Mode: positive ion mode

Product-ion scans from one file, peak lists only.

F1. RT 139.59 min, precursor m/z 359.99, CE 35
245.03 : 20, 269.98 : 29, 271.06 : 25, 272.09 : 29, 283.90 : 23, 286.09 : 23, 287.03 : 23, 287.95 : 35, 288.81 : 43, 299.14 : 33, 300.17 : 31, 301.02 : 23, 302.23 : 40, 304.00 : 23, 314.76 : 23, 315.78 : 100, 316.87 : 54, 318.17 : 23, 318.87 : 60, 319.69 : 20, 331.82 : 42, 333.95 : 51, 336.71 : 53, 341.20 : 36, 341.96 : 69, 350.95 : 29, 353.06 : 25, 360.37 : 27

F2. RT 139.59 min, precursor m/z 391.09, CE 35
261.73 : 6, 279.05 : 6, 315.80 : 8, 316.84 : 11, 317.94 : 16, 318.94 : 24, 321.07 : 11, 323.89 : 8, 329.94 : 7, 330.97 : 10, 331.97 : 8, 333.11 : 12, 345.82 : 10, 346.82 : 40, 347.93 : 18, 348.82 : 12, 349.97 : 28, 362.68 : 10, 363.79 : 8, 364.85 : 18, 365.74 : 13, 367.80 : 30, 371.98 : 7, 372.88 : 38, 381.05 : 11, 381.96 : 16, 382.82 : 9, 390.71 : 100

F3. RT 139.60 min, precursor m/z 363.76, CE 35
245.11 : 9, 246.82 : 10, 276.91 : 9, 286.77 : 8, 289.04 : 13, 289.99 : 16, 290.79 : 14, 291.90 : 15, 304.06 : 16, 305.12 : 12, 306.02 : 11, 307.09 : 16, 307.97 : 8, 318.89 : 76, 319.81 : 100, 321.11 : 19, 322.02 : 23, 335.83 : 19, 336.66 : 14, 337.74 : 18, 339.75 : 33, 345.03 : 24, 346.04 : 14, 353.90 : 12, 357.64 : 12, 358.80 : 9, 359.81 : 9, 364.04 : 17

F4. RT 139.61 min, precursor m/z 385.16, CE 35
310.13 : 10, 312.07 : 12, 312.76 : 14, 315.20 : 9, 317.93 : 12, 320.73 : 10, 325.14 : 11, 327.93 : 11, 341.03 : 31, 341.92 : 10, 342.86 : 12, 343.84 : 26, 356.75 : 11, 357.88 : 8, 358.69 : 18, 359.86 : 15, 361.69 : 25, 362.92 : 10, 363.87 : 7, 366.93 : 56, 367.95 : 11, 370.45 : 8, 373.68 : 13, 374.75 : 8, 375.83 : 11, 378.37 : 7, 380.28 : 12, 384.80 : 100

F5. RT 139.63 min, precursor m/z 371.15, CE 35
280.98 : 9, 296.75 : 31, 298.79 : 13, 300.70 : 11, 301.93 : 14, 302.98 : 11, 308.88 : 10, 315.66 : 11, 326.94 : 45, 327.98 : 23, 328.89 : 13, 329.85 : 22, 330.73 : 12, 342.91 : 14, 344.30 : 12, 344.98 : 30, 346.01 : 20, 347.76 : 80, 352.93 : 57, 353.77 : 14, 355.17 : 100, 359.17 : 13, 360.34 : 11, 361.87 : 12, 362.94 : 9, 365.38 : 12, 366.67 : 11, 368.58 : 12

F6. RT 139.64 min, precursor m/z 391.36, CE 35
148.97 : 64, 166.92 : 18, 279.00 : 22, 300.94 : 22, 317.06 : 30, 317.83 : 15, 318.84 : 48, 319.88 : 27, 321.02 : 23, 328.89 : 15, 330.95 : 22, 332.00 : 18, 333.04 : 23, 335.72 : 17, 346.83 : 74, 347.87 : 74, 348.86 : 23, 349.95 : 49, 350.79 : 16, 362.83 : 22, 363.64 : 15, 364.74 : 36, 365.72 : 30, 367.71 : 100, 372.97 : 81, 381.90 : 14, 386.07 : 17, 387.69 : 16

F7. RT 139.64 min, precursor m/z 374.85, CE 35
243.96 : 11, 284.94 : 10, 286.06 : 10, 289.37 : 12, 301.10 : 29, 302.01 : 22, 302.92 : 13, 313.93 : 13, 315.12 : 36, 315.96 : 13, 318.14 : 15, 318.79 : 12, 329.99 : 31, 330.94 : 39, 332.05 : 30, 332.99 : 16, 333.90 : 33, 348.98 : 18, 349.79 : 13, 350.85 : 37, 351.75 : 23, 355.95 : 40, 357.00 : 45, 358.15 : 100, 362.31 : 16, 365.49 : 23, 366.70 : 10, 374.83 : 49

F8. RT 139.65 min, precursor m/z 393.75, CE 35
275.00 : 27, 281.05 : 25, 302.80 : 44, 305.77 : 22, 308.05 : 22, 317.08 : 28, 318.98 : 43, 320.00 : 27, 321.87 : 49, 333.08 : 29, 333.95 : 30, 334.85 : 31, 336.02 : 32, 337.13 : 67, 348.87 : 78, 349.84 : 89, 350.79 : 37, 352.02 : 85, 364.73 : 37, 365.73 : 30, 366.88 : 33, 368.17 : 25, 368.98 : 31, 369.88 : 38, 374.91 : 100, 375.97 : 40, 387.80 : 23, 393.87 : 70

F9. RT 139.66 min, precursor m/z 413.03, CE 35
301.25 : 17, 322.79 : 16, 338.10 : 8, 338.88 : 9, 339.94 : 21, 340.94 : 12, 351.06 : 8, 352.02 : 12, 354.82 : 9, 355.96 : 11, 357.92 : 16, 368.68 : 100, 369.82 : 38, 370.98 : 20, 371.87 : 22, 375.63 : 12, 385.85 : 15, 386.77 : 26, 387.76 : 13, 388.95 : 19, 389.72 : 12, 393.92 : 18, 394.97 : 39, 400.32 : 10, 402.71 : 17, 403.53 : 10, 406.77 : 8, 412.80 : 62

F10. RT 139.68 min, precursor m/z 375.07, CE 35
234.16 : 19, 246.93 : 16, 261.90 : 15, 298.75 : 11, 300.53 : 28, 301.82 : 13, 302.81 : 20, 303.81 : 23, 315.04 : 20, 316.83 : 11, 317.96 : 12, 319.02 : 18, 330.19 : 34, 330.87 : 65, 331.93 : 47, 332.76 : 12, 333.89 : 44, 346.99 : 20, 348.89 : 25, 349.75 : 23, 350.83 : 13, 351.74 : 61, 356.91 : 58, 362.74 : 13, 363.48 : 14, 364.99 : 18, 366.76 : 20, 374.82 : 100

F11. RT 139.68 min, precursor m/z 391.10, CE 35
300.76 : 25, 305.85 : 21, 315.03 : 22, 317.14 : 39, 318.27 : 28, 318.98 : 36, 324.99 : 18, 330.16 : 24, 330.93 : 18, 332.01 : 35, 333.41 : 23, 334.43 : 22, 346.02 : 24, 346.88 : 89, 347.89 : 53, 349.98 : 100, 362.60 : 26, 364.85 : 51, 365.56 : 77, 367.69 : 83, 372.71 : 85, 373.58 : 22, 379.69 : 19, 380.57 : 28, 381.68 : 39, 382.55 : 27, 383.72 : 22, 385.82 : 23

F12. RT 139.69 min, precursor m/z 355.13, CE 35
264.87 : 3, 266.92 : 25, 268.94 : 7, 272.56 : 2, 282.94 : 2, 284.80 : 100, 295.91 : 2, 298.96 : 4, 310.87 : 14, 311.86 : 5, 312.93 : 4, 313.92 : 5, 320.13 : 2, 326.83 : 8, 327.95 : 2, 328.69 : 8, 329.82 : 3, 330.82 : 3, 331.87 : 9, 336.97 : 7, 339.21 : 6, 344.71 : 8, 345.79 : 4, 350.52 : 3, 354.78 : 25

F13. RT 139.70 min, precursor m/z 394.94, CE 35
260.89 : 33, 275.96 : 22, 318.96 : 43, 320.03 : 43, 321.37 : 23, 322.90 : 48, 333.00 : 21, 334.06 : 22, 336.17 : 24, 337.69 : 28, 339.02 : 22, 344.00 : 25, 350.75 : 87, 351.87 : 73, 352.90 : 36, 353.99 : 24, 366.60 : 52, 367.82 : 27, 369.07 : 38, 369.89 : 34, 371.19 : 31, 376.05 : 43, 376.96 : 69, 379.89 : 24, 382.40 : 24, 383.28 : 25, 385.53 : 54, 394.78 : 100

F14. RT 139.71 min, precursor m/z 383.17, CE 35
293.08 : 10, 306.64 : 5, 308.62 : 7, 309.33 : 10, 311.95 : 7, 323.16 : 8, 324.87 : 8, 325.99 : 12, 326.97 : 14, 338.92 : 29, 339.84 : 13, 341.07 : 9, 341.97 : 21, 342.90 : 7, 354.70 : 12, 356.09 : 11, 356.83 : 18, 357.92 : 15, 358.94 : 9, 359.82 : 20, 362.71 : 6, 364.93 : 36, 368.11 : 8, 372.90 : 7, 373.74 : 14, 376.35 : 7, 378.21 : 7, 382.79 : 100

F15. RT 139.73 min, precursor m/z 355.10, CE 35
264.91 : 3, 267.05 : 21, 269.17 : 7, 282.91 : 5, 284.83 : 100, 300.87 : 2, 308.69 : 3, 310.04 : 3, 310.87 : 13, 311.91 : 4, 313.02 : 3, 313.94 : 5, 326.84 : 5, 327.84 : 3, 328.77 : 9, 329.83 : 2, 330.91 : 3, 331.92 : 9, 336.80 : 9, 339.10 : 4, 342.84 : 2, 344.68 : 5, 345.97 : 4, 347.99 : 2, 349.73 : 2, 352.56 : 3, 354.78 : 30

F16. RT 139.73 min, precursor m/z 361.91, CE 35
244.93 : 23, 273.02 : 21, 288.89 : 17, 290.00 : 21, 290.84 : 13, 302.14 : 24, 303.92 : 15, 305.93 : 14, 317.09 : 47, 317.88 : 100, 318.92 : 51, 319.84 : 23, 320.86 : 40, 333.76 : 14, 334.72 : 21, 335.71 : 30, 336.84 : 14, 338.79 : 36, 343.25 : 17, 344.14 : 26, 347.56 : 14, 348.76 : 20, 350.03 : 14, 352.00 : 16, 352.80 : 14, 353.56 : 15, 356.87 : 14, 361.60 : 85

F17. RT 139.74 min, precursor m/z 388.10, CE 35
271.11 : 14, 298.38 : 16, 313.58 : 10, 314.82 : 23, 315.92 : 23, 318.91 : 9, 320.94 : 11, 324.08 : 10, 327.91 : 18, 328.92 : 16, 330.03 : 9, 343.84 : 58, 344.90 : 25, 345.85 : 20, 346.97 : 43, 347.82 : 10, 352.77 : 11, 359.93 : 20, 360.99 : 14, 361.84 : 31, 362.64 : 18, 363.96 : 12, 364.78 : 48, 369.99 : 74, 378.73 : 18, 379.84 : 12, 382.96 : 13, 387.71 : 100

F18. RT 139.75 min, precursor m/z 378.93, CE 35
247.97 : 27, 248.73 : 13, 265.17 : 13, 265.95 : 16, 266.87 : 25, 288.84 : 18, 304.90 : 17, 305.93 : 15, 307.05 : 22, 320.27 : 13, 321.91 : 100, 322.89 : 66, 334.36 : 85, 335.06 : 37, 335.95 : 51, 336.96 : 24, 337.95 : 14, 350.80 : 28, 351.76 : 18, 352.74 : 30, 354.93 : 20, 355.76 : 31, 360.42 : 13, 361.12 : 47, 368.60 : 18, 369.57 : 20, 373.90 : 17, 378.69 : 100

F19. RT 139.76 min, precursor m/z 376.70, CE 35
247.88 : 14, 287.95 : 18, 300.07 : 13, 301.90 : 17, 302.79 : 20, 304.03 : 33, 304.95 : 23, 307.84 : 14, 308.92 : 16, 312.08 : 14, 315.98 : 13, 317.08 : 32, 318.09 : 15, 319.00 : 14, 331.89 : 100, 332.94 : 71, 333.95 : 32, 334.91 : 29, 348.10 : 40, 349.90 : 15, 350.81 : 27, 351.94 : 16, 352.84 : 30, 353.79 : 15, 357.97 : 69, 359.00 : 21, 367.05 : 18, 376.93 : 45

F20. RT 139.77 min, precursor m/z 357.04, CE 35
266.80 : 7, 268.12 : 9, 269.07 : 28, 284.32 : 9, 285.09 : 20, 285.90 : 20, 286.93 : 71, 288.98 : 8, 297.18 : 10, 301.02 : 10, 301.83 : 7, 312.60 : 25, 313.98 : 9, 315.16 : 11, 316.05 : 17, 319.82 : 10, 321.97 : 7, 324.92 : 7, 330.79 : 16, 332.03 : 7, 333.86 : 23, 338.46 : 13, 339.10 : 18, 346.82 : 10, 347.87 : 8, 348.76 : 8, 353.22 : 12, 356.75 : 100

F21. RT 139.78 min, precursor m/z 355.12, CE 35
264.83 : 3, 267.02 : 31, 268.98 : 8, 282.71 : 5, 284.89 : 100, 301.79 : 3, 310.75 : 17, 312.01 : 6, 312.93 : 2, 313.94 : 5, 326.82 : 5, 328.37 : 10, 329.06 : 4, 330.02 : 3, 331.67 : 9, 336.91 : 18, 339.11 : 7, 344.78 : 10, 345.84 : 5, 346.60 : 2, 349.51 : 3, 350.95 : 4, 354.86 : 34

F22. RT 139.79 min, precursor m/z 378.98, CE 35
249.08 : 13, 265.81 : 19, 266.95 : 12, 289.95 : 17, 291.78 : 13, 302.35 : 14, 303.09 : 18, 304.48 : 20, 307.11 : 22, 319.06 : 17, 319.99 : 14, 321.96 : 57, 323.07 : 70, 333.87 : 34, 334.95 : 58, 335.67 : 57, 337.07 : 19, 337.86 : 18, 339.65 : 11, 350.76 : 25, 352.69 : 62, 353.77 : 19, 355.89 : 29, 360.94 : 40, 367.05 : 16, 368.83 : 32, 373.87 : 17, 378.84 : 100

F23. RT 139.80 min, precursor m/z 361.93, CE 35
246.03 : 9, 272.85 : 10, 287.14 : 9, 288.89 : 17, 289.88 : 20, 290.73 : 15, 292.75 : 9, 302.00 : 22, 304.20 : 18, 305.25 : 13, 316.97 : 46, 317.93 : 100, 318.94 : 29, 319.84 : 11, 320.94 : 23, 333.83 : 11, 335.50 : 57, 336.71 : 27, 338.32 : 13, 339.01 : 15, 341.63 : 11, 343.28 : 19, 343.99 : 20, 351.85 : 10, 352.90 : 12, 356.68 : 9, 359.21 : 9, 361.92 : 48

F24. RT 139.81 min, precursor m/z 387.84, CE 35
253.03 : 23, 259.06 : 29, 269.00 : 17, 271.06 : 20, 311.20 : 24, 312.98 : 14, 313.84 : 14, 314.95 : 14, 316.18 : 30, 318.00 : 13, 326.46 : 12, 329.84 : 15, 330.99 : 16, 342.82 : 35, 343.93 : 50, 345.02 : 20, 346.01 : 24, 347.02 : 35, 358.96 : 14, 361.94 : 39, 362.75 : 19, 363.83 : 26, 364.72 : 42, 369.19 : 32, 370.06 : 43, 376.02 : 22, 378.77 : 17, 387.77 : 100

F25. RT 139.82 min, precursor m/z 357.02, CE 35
249.13 : 8, 266.96 : 15, 268.09 : 12, 269.03 : 28, 271.10 : 10, 284.79 : 30, 285.93 : 26, 286.83 : 68, 298.27 : 12, 299.95 : 11, 301.05 : 11, 312.91 : 55, 313.86 : 10, 315.09 : 12, 315.75 : 11, 328.68 : 17, 330.75 : 17, 331.78 : 8, 332.90 : 12, 333.97 : 18, 337.93 : 9, 338.72 : 26, 341.99 : 8, 345.17 : 19, 346.77 : 11, 347.70 : 17, 352.04 : 11, 356.71 : 100

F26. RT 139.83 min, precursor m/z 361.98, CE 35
245.18 : 11, 270.96 : 9, 288.00 : 13, 288.95 : 9, 289.90 : 16, 290.84 : 14, 299.89 : 9, 302.07 : 11, 304.05 : 19, 306.97 : 10, 316.84 : 41, 317.77 : 100, 318.82 : 53, 319.88 : 14, 320.87 : 21, 321.80 : 11, 333.98 : 14, 334.88 : 9, 335.83 : 46, 336.77 : 18, 338.81 : 30, 343.89 : 37, 349.25 : 12, 352.18 : 27, 353.08 : 12, 356.69 : 21, 357.60 : 11, 361.93 : 65

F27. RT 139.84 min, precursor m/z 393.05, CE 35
148.91 : 100, 149.87 : 26, 166.83 : 11, 261.02 : 11, 262.94 : 15, 278.96 : 15, 279.90 : 32, 302.84 : 31, 318.55 : 11, 319.83 : 15, 320.69 : 31, 321.76 : 12, 322.93 : 14, 327.01 : 14, 335.91 : 19, 337.03 : 32, 348.79 : 52, 349.99 : 53, 350.96 : 23, 351.96 : 19, 364.83 : 15, 366.81 : 26, 367.78 : 21, 369.73 : 18, 374.27 : 12, 374.96 : 36, 383.89 : 15, 392.76 : 76

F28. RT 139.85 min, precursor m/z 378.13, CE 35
248.03 : 12, 265.83 : 21, 287.79 : 15, 289.51 : 10, 290.36 : 15, 304.19 : 16, 305.54 : 22, 306.20 : 9, 307.95 : 13, 318.03 : 10, 321.92 : 70, 331.67 : 10, 332.84 : 41, 333.93 : 100, 334.83 : 38, 336.79 : 23, 337.82 : 14, 349.81 : 24, 350.88 : 20, 351.86 : 34, 352.90 : 14, 354.74 : 28, 355.48 : 9, 359.86 : 30, 368.00 : 10, 369.08 : 17, 371.63 : 12, 377.86 : 62

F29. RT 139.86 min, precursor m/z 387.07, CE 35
252.30 : 7, 258.98 : 8, 270.04 : 10, 298.26 : 11, 308.33 : 10, 310.37 : 9, 311.38 : 11, 315.11 : 16, 315.83 : 9, 326.96 : 8, 328.13 : 13, 328.94 : 11, 342.90 : 34, 343.92 : 18, 345.04 : 12, 345.95 : 26, 358.87 : 13, 359.92 : 19, 360.75 : 15, 361.77 : 22, 363.27 : 22, 363.88 : 32, 368.94 : 44, 375.10 : 13, 377.98 : 12, 379.00 : 8, 384.16 : 12, 386.69 : 100

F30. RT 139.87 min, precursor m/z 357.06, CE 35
248.89 : 8, 267.04 : 9, 268.00 : 8, 269.05 : 30, 284.95 : 24, 285.92 : 11, 286.96 : 78, 289.91 : 8, 292.46 : 14, 297.05 : 10, 297.92 : 8, 301.06 : 10, 312.93 : 36, 313.90 : 18, 315.04 : 13, 316.00 : 12, 317.96 : 9, 322.11 : 9, 329.76 : 10, 330.76 : 20, 331.95 : 22, 333.86 : 24, 334.80 : 11, 338.15 : 8, 338.90 : 39, 346.81 : 16, 351.60 : 19, 356.79 : 100

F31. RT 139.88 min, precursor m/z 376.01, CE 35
246.94 : 32, 264.32 : 18, 302.68 : 18, 303.97 : 39, 308.28 : 15, 311.68 : 19, 313.50 : 17, 316.00 : 24, 330.97 : 30, 331.89 : 86, 332.93 : 62, 333.98 : 22, 334.93 : 48, 335.94 : 17, 347.86 : 32, 348.82 : 28, 349.77 : 56, 350.73 : 18, 351.99 : 20, 352.80 : 43, 357.20 : 25, 357.85 : 49, 363.79 : 22, 365.35 : 16, 366.39 : 44, 367.23 : 16, 371.06 : 16, 375.65 : 100

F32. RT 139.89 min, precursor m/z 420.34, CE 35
330.08 : 44, 330.97 : 53, 345.34 : 34, 347.81 : 37, 350.04 : 30, 351.04 : 42, 360.04 : 48, 361.21 : 34, 362.05 : 32, 364.03 : 31, 364.83 : 34, 374.90 : 46, 375.92 : 100, 376.82 : 89, 378.05 : 38, 378.89 : 62, 379.92 : 59, 393.82 : 35, 394.82 : 45, 396.67 : 52, 397.64 : 56, 401.75 : 43, 402.60 : 46, 406.76 : 38, 408.57 : 41, 410.95 : 36, 411.85 : 56, 415.58 : 39

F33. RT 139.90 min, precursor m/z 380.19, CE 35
261.77 : 24, 263.72 : 13, 289.95 : 20, 290.97 : 22, 291.88 : 33, 306.04 : 22, 307.86 : 51, 309.86 : 27, 317.73 : 14, 321.11 : 12, 322.97 : 13, 324.00 : 27, 335.96 : 84, 336.83 : 30, 337.91 : 21, 338.76 : 28, 339.99 : 13, 351.85 : 39, 352.84 : 13, 353.77 : 40, 354.43 : 15, 355.09 : 21, 356.63 : 67, 361.89 : 61, 368.73 : 23, 369.60 : 12, 370.53 : 15, 379.85 : 100

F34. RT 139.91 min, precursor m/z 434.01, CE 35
321.85 : 16, 323.78 : 23, 343.97 : 26, 357.57 : 25, 359.40 : 21, 361.09 : 43, 362.88 : 23, 363.65 : 30, 370.26 : 21, 374.23 : 32, 374.93 : 29, 377.34 : 20, 378.24 : 17, 388.98 : 22, 389.91 : 54, 390.78 : 44, 392.09 : 20, 392.95 : 37, 405.81 : 21, 407.62 : 46, 408.74 : 25, 410.74 : 38, 415.70 : 66, 416.43 : 23, 423.52 : 18, 424.61 : 38, 428.35 : 24, 433.80 : 100

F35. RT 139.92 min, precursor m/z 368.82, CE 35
148.97 : 16, 176.93 : 30, 280.06 : 13, 293.78 : 21, 294.94 : 20, 298.87 : 21, 303.89 : 13, 311.17 : 12, 312.18 : 26, 324.02 : 27, 324.95 : 37, 326.03 : 16, 327.01 : 38, 327.87 : 17, 340.90 : 16, 342.89 : 28, 344.00 : 14, 345.03 : 26, 345.96 : 21, 348.55 : 13, 350.03 : 40, 351.07 : 46, 356.63 : 13, 358.88 : 23, 362.66 : 13, 363.84 : 18, 366.16 : 23, 368.71 : 100

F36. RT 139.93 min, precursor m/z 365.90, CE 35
275.90 : 18, 277.06 : 17, 277.87 : 20, 291.58 : 17, 294.08 : 27, 295.55 : 17, 303.95 : 17, 305.98 : 15, 307.17 : 16, 309.14 : 19, 310.04 : 35, 321.04 : 49, 321.94 : 99, 322.83 : 31, 324.00 : 41, 325.05 : 20, 326.01 : 19, 326.78 : 21, 339.82 : 47, 340.93 : 20, 341.89 : 19, 342.88 : 30, 346.07 : 15, 347.78 : 100, 351.34 : 22, 353.16 : 19, 357.13 : 18, 365.89 : 96

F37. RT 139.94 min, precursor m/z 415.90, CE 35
326.28 : 20, 327.06 : 36, 328.05 : 27, 341.97 : 29, 343.09 : 31, 344.04 : 44, 344.91 : 56, 345.93 : 27, 354.15 : 21, 355.07 : 23, 356.01 : 31, 356.99 : 22, 357.95 : 21, 371.09 : 37, 371.95 : 46, 372.75 : 45, 373.89 : 24, 374.97 : 48, 379.64 : 17, 389.07 : 30, 391.63 : 18, 392.90 : 62, 396.96 : 17, 397.85 : 92, 404.69 : 20, 406.23 : 26, 406.93 : 19, 415.78 : 100

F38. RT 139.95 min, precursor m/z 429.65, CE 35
208.92 : 8, 319.00 : 61, 320.14 : 11, 341.13 : 64, 342.18 : 27, 355.70 : 10, 356.98 : 10, 358.21 : 28, 358.86 : 100, 359.73 : 31, 367.89 : 8, 370.00 : 12, 370.97 : 7, 384.08 : 9, 384.86 : 13, 385.91 : 20, 386.74 : 11, 387.83 : 13, 388.93 : 13, 402.76 : 12, 403.74 : 15, 405.58 : 10, 406.83 : 16, 410.98 : 27, 411.98 : 9, 420.00 : 7, 420.98 : 11, 429.93 : 36

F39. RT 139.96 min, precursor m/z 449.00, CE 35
359.18 : 26, 360.85 : 25, 361.79 : 16, 375.96 : 38, 378.62 : 25, 382.78 : 15, 386.48 : 17, 388.18 : 46, 389.78 : 22, 403.80 : 18, 405.05 : 42, 405.90 : 24, 407.79 : 36, 413.71 : 15, 420.02 : 14, 420.98 : 17, 422.71 : 22, 423.87 : 36, 425.64 : 69, 430.23 : 19, 431.05 : 57, 432.14 : 100, 433.02 : 14, 433.99 : 26, 439.60 : 38, 440.35 : 14, 446.19 : 14, 448.87 : 85

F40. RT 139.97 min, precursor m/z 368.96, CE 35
240.17 : 8, 249.94 : 8, 279.06 : 7, 280.87 : 9, 294.08 : 9, 295.08 : 10, 296.77 : 8, 298.94 : 12, 309.18 : 9, 311.81 : 15, 324.17 : 15, 324.90 : 47, 326.23 : 16, 327.08 : 30, 328.04 : 12, 340.80 : 10, 342.09 : 13, 342.89 : 20, 343.85 : 16, 344.84 : 9, 345.82 : 22, 350.21 : 17, 350.99 : 37, 356.74 : 7, 358.46 : 13, 362.59 : 10, 363.66 : 26, 368.74 : 100

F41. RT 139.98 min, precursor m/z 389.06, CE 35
271.35 : 32, 298.48 : 21, 314.80 : 47, 315.95 : 39, 316.97 : 19, 319.75 : 25, 324.98 : 21, 329.16 : 24, 329.96 : 31, 330.95 : 34, 332.92 : 25, 335.57 : 23, 343.95 : 20, 344.82 : 54, 345.98 : 43, 346.97 : 30, 347.84 : 63, 360.90 : 23, 361.67 : 24, 362.89 : 21, 363.81 : 29, 365.59 : 92, 370.06 : 25, 371.12 : 84, 379.67 : 44, 380.88 : 27, 381.60 : 24, 388.87 : 100

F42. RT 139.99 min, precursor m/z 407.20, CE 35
277.08 : 16, 289.90 : 15, 316.94 : 94, 317.81 : 100, 319.70 : 16, 332.95 : 35, 334.21 : 35, 335.06 : 59, 335.74 : 45, 339.77 : 15, 342.76 : 20, 348.11 : 17, 351.05 : 18, 362.92 : 90, 363.78 : 41, 364.88 : 26, 365.82 : 52, 378.82 : 18, 379.78 : 19, 380.73 : 32, 381.79 : 18, 383.75 : 53, 388.87 : 95, 392.74 : 14, 394.63 : 27, 397.59 : 19, 398.59 : 15, 399.59 : 17

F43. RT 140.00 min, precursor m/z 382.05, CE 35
291.32 : 12, 294.02 : 13, 299.92 : 10, 309.82 : 15, 317.81 : 18, 319.95 : 11, 321.91 : 19, 323.27 : 19, 324.27 : 10, 325.13 : 20, 327.02 : 15, 336.83 : 15, 337.90 : 55, 338.82 : 12, 339.90 : 24, 340.91 : 27, 354.57 : 22, 355.61 : 16, 356.81 : 21, 358.47 : 24, 359.26 : 18, 363.69 : 46, 364.64 : 27, 372.42 : 12, 373.20 : 10, 376.46 : 15, 378.98 : 18, 381.81 : 100

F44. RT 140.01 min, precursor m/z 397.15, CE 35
278.97 : 11, 310.10 : 11, 320.83 : 25, 322.93 : 20, 324.87 : 7, 326.21 : 10, 327.05 : 7, 332.27 : 8, 337.86 : 10, 338.96 : 10, 339.96 : 11, 340.99 : 25, 352.83 : 38, 353.90 : 27, 355.00 : 8, 355.94 : 26, 361.37 : 7, 369.47 : 9, 370.74 : 14, 371.74 : 13, 373.57 : 31, 378.94 : 43, 382.01 : 8, 384.81 : 7, 387.27 : 18, 388.82 : 7, 391.34 : 9, 396.77 : 100

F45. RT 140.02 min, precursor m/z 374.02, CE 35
187.01 : 10, 300.01 : 16, 300.93 : 9, 301.96 : 16, 304.23 : 16, 308.13 : 8, 312.53 : 8, 313.75 : 27, 317.55 : 11, 320.98 : 11, 329.15 : 12, 329.91 : 27, 331.01 : 18, 332.95 : 35, 343.99 : 8, 346.27 : 25, 347.29 : 10, 348.08 : 17, 348.81 : 11, 350.56 : 81, 355.11 : 8, 355.94 : 47, 357.11 : 40, 359.05 : 10, 364.51 : 29, 365.53 : 8, 368.08 : 21, 373.69 : 100

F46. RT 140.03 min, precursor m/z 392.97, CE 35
148.87 : 100, 149.93 : 77, 166.86 : 23, 261.24 : 19, 274.08 : 21, 278.68 : 35, 280.13 : 60, 303.00 : 31, 316.04 : 31, 318.94 : 25, 320.49 : 47, 322.16 : 28, 323.43 : 17, 332.98 : 22, 336.09 : 53, 336.97 : 20, 348.16 : 18, 348.85 : 54, 349.69 : 70, 350.82 : 22, 351.84 : 38, 364.37 : 26, 366.55 : 27, 369.87 : 32, 374.80 : 70, 377.20 : 17, 383.78 : 16, 393.00 : 58

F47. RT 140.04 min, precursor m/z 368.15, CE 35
176.72 : 14, 278.01 : 18, 279.70 : 27, 293.94 : 41, 295.85 : 18, 297.11 : 24, 297.78 : 21, 298.67 : 12, 305.96 : 18, 308.33 : 15, 310.15 : 16, 311.89 : 19, 313.88 : 12, 322.82 : 15, 323.76 : 69, 324.85 : 26, 325.90 : 30, 327.02 : 35, 330.97 : 12, 340.08 : 23, 340.90 : 27, 341.76 : 17, 342.88 : 35, 343.84 : 22, 344.82 : 65, 349.87 : 100, 358.93 : 31, 362.82 : 35

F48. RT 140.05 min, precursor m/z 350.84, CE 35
262.00 : 26, 262.91 : 23, 273.10 : 20, 275.00 : 23, 276.94 : 24, 278.98 : 34, 280.91 : 19, 291.00 : 24, 293.05 : 24, 294.05 : 32, 305.99 : 60, 306.93 : 100, 308.06 : 36, 309.03 : 23, 309.91 : 31, 322.94 : 38, 323.77 : 20, 324.92 : 53, 325.71 : 24, 327.00 : 40, 327.84 : 83, 331.49 : 36, 332.28 : 34, 333.02 : 41, 340.75 : 24, 341.69 : 19, 343.99 : 22, 350.90 : 83

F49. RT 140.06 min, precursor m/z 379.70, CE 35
266.79 : 15, 290.00 : 10, 291.70 : 18, 304.78 : 13, 305.91 : 11, 306.88 : 10, 307.78 : 39, 308.94 : 9, 309.81 : 11, 319.02 : 19, 321.90 : 15, 322.94 : 100, 334.30 : 14, 335.00 : 35, 335.80 : 28, 336.85 : 14, 337.92 : 28, 350.55 : 11, 351.82 : 14, 352.82 : 12, 353.86 : 18, 355.84 : 16, 360.48 : 11, 361.13 : 26, 361.90 : 15, 369.33 : 9, 374.75 : 12, 379.83 : 36

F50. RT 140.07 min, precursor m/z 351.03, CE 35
272.90 : 26, 274.70 : 20, 276.83 : 18, 277.95 : 10, 278.77 : 30, 281.70 : 12, 289.55 : 14, 292.06 : 21, 293.01 : 11, 295.65 : 12, 306.23 : 25, 306.90 : 72, 307.93 : 54, 308.81 : 20, 309.88 : 46, 322.85 : 38, 324.86 : 44, 325.78 : 16, 326.88 : 21, 327.82 : 100, 328.78 : 13, 332.98 : 78, 337.01 : 11, 341.29 : 19, 343.77 : 11, 346.84 : 19, 348.11 : 25, 350.88 : 88

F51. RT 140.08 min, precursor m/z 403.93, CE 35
257.85 : 15, 317.91 : 19, 318.88 : 15, 327.81 : 13, 330.08 : 25, 330.88 : 25, 331.86 : 21, 332.89 : 15, 343.91 : 13, 345.86 : 16, 358.29 : 15, 359.18 : 16, 360.03 : 44, 360.83 : 29, 361.76 : 15, 362.83 : 53, 375.79 : 15, 377.80 : 36, 378.73 : 17, 379.72 : 17, 380.68 : 28, 385.18 : 16, 385.99 : 67, 391.59 : 15, 394.89 : 14, 397.69 : 13, 400.15 : 21, 403.70 : 100
